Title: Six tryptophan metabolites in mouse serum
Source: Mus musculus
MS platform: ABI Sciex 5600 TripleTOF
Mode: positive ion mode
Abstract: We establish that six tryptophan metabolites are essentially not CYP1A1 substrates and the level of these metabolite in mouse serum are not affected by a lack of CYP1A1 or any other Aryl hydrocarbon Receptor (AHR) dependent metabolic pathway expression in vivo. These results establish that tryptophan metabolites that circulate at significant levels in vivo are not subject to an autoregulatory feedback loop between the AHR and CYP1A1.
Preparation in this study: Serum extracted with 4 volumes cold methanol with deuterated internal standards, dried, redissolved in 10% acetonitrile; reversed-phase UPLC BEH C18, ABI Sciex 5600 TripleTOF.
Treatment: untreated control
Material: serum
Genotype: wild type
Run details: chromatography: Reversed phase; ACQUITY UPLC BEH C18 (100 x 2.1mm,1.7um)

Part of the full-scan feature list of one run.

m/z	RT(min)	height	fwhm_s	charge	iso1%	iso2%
379.284	19.05	3.7e4	12	1	26	4
744.557	19.05	2.1e4	24	1	53	13
265.254	19.05	1.8e4	10	1	16	-
376.275	19.05	5.4e3	10	2	50	-
509.281	19.05	4.2e3	19	1	32	-
441.254	19.05	3.6e3	14	1	23	-
198.128	19.05	3.6e3	14	2	28	-
385.261	19.05	3.4e3	7	2	45	-
368.287	19.05	2.6e3	10	2	57	-
283.264	19.05	2.6e3	12	-	-	-
818.586	19.05	2.4e3	131	-	-	-
247.242	19.05	2.2e3	10	-	-	-
790.562	19.09	9.4e3	17	1	56	-
705.559	19.09	3.5e3	17	1	37	18
578.420	19.13	8.8e3	12	1	38	9
369.354	19.21	4.4e4	38	1	32	5
241.885	19.52	5.1e3	17	1	21	8
81.937	19.64	2.8e3	29	-	-	-
246.864	19.68	3.6e3	21	-	-	-
